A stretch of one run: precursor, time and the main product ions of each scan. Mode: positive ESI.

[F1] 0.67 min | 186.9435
<peaks>
* (96.045, 5.60)
* (107.059, 4.21)
* (109.054, 9.98)
* (114.895, 6.03)
* (123.056, 19.10)
* (124.037, 4.70)
* (124.064, 22.95)
* (136.064, 86.43)
* (137.067, 9.18)
* (139.092, 7.31)
* (141.067, 14.40)
* (151.087, 22.62)
* (154.073, 10.03)
* (155.058, 17.50)
* (155.081, 5.39)
* (156.060, 7.90)
* (169.097, 4.43)
* (172.084, 100.00)
* (173.088, 8.54)
</peaks>

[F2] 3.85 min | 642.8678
<peaks>
* (86.098, 84.81)
* (129.101, 47.92)
* (136.076, 35.25)
* (143.118, 24.77)
* (150.059, 22.79)
* (157.099, 28.03)
* (157.135, 74.51)
* (171.114, 33.08)
* (185.127, 92.97)
* (197.127, 41.41)
* (201.124, 25.68)
* (216.098, 43.95)
* (228.134, 32.91)
* (235.108, 24.60)
* (239.175, 23.51)
* (242.151, 100.00)
* (270.181, 53.17)
* (286.143, 23.51)
* (292.137, 27.12)
* (313.218, 29.13)
* (341.216, 54.59)
* (344.183, 22.24)
* (355.233, 47.92)
* (416.220, 26.59)
* (416.718, 41.41)
* (426.309, 25.68)
* (435.198, 24.41)
* (469.199, 23.51)
</peaks>

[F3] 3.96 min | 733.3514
<peaks>
* (115.087, 14.40)
* (155.080, 38.28)
* (169.133, 67.82)
* (183.115, 10.97)
* (187.069, 12.72)
* (197.128, 20.12)
* (226.154, 33.30)
* (254.149, 36.91)
* (266.112, 10.77)
* (297.118, 12.07)
* (315.128, 23.49)
* (325.188, 12.13)
* (337.189, 13.95)
* (369.179, 17.71)
* (385.205, 19.14)
* (412.181, 16.28)
* (419.231, 58.01)
* (420.232, 17.46)
* (458.238, 11.16)
* (465.248, 15.52)
* (476.248, 48.22)
* (483.255, 37.65)
* (493.239, 28.69)
* (511.252, 47.36)
* (512.257, 14.01)
* (550.265, 13.89)
* (568.280, 18.16)
* (733.349, 100.00)
</peaks>

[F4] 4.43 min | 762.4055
<peaks>
* (86.098, 14.49)
* (184.073, 10.97)
* (199.108, 17.72)
* (200.109, 5.45)
* (227.102, 57.91)
* (240.135, 35.72)
* (241.139, 6.10)
* (258.145, 35.94)
* (277.120, 10.47)
* (343.233, 5.95)
* (371.226, 8.47)
* (392.182, 100.00)
* (393.185, 26.46)
</peaks>

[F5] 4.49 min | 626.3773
<peaks>
* (171.113, 2.59)
* (181.095, 3.74)
* (379.206, 2.31)
* (393.969, 2.43)
* (394.978, 2.51)
* (456.992, 2.10)
* (477.994, 2.51)
* (478.997, 3.72)
* (492.295, 4.39)
* (540.004, 2.61)
* (541.007, 10.41)
* (542.012, 2.63)
* (559.018, 3.41)
* (605.372, 2.81)
* (622.030, 2.15)
* (623.032, 100.00)
* (624.031, 27.37)
</peaks>

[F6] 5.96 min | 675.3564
<peaks>
* (184.075, 21.01)
* (398.242, 6.82)
* (513.302, 10.93)
* (514.314, 4.55)
* (675.356, 100.00)
</peaks>

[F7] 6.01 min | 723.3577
<peaks>
* (184.073, 27.73)
* (398.241, 21.36)
* (399.246, 3.23)
* (437.198, 2.67)
* (438.206, 3.56)
* (561.309, 10.46)
* (723.356, 100.00)
</peaks>

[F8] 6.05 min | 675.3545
<peaks>
* (184.073, 10.86)
* (185.078, 2.22)
* (437.193, 22.22)
* (438.199, 3.85)
* (513.303, 6.54)
* (675.355, 100.00)
</peaks>

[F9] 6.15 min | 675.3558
<peaks>
* (184.073, 10.27)
* (513.300, 6.02)
* (514.303, 2.09)
* (675.357, 100.00)
</peaks>

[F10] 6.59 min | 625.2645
<peaks>
* (184.073, 2.33)
* (393.973, 2.85)
* (413.976, 2.38)
* (415.974, 2.24)
* (455.987, 2.78)
* (475.993, 3.67)
* (477.990, 5.99)
* (540.005, 13.32)
* (541.007, 2.65)
* (558.017, 4.24)
* (622.029, 100.00)
* (623.032, 26.64)
</peaks>

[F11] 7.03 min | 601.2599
<peaks>
* (269.227, 2.10)
* (270.985, 7.45)
* (288.996, 3.34)
* (345.018, 4.25)
* (541.332, 3.50)
* (542.341, 1.27)
* (599.342, 1.25)
* (601.263, 100.00)
</peaks>

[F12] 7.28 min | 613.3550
<peaks>
* (184.074, 5.07)
* (311.264, 3.97)
* (313.275, 12.15)
* (357.114, 6.31)
* (497.309, 21.57)
* (498.311, 7.08)
* (613.354, 100.00)
</peaks>

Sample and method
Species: Kyphosus sandwicensis
Mass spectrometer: maXis
Preparation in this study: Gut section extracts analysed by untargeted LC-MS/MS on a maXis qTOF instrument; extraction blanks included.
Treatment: mixed Sargassum and Gracilaria diet
Setting: farmed
Material: stomach
Project: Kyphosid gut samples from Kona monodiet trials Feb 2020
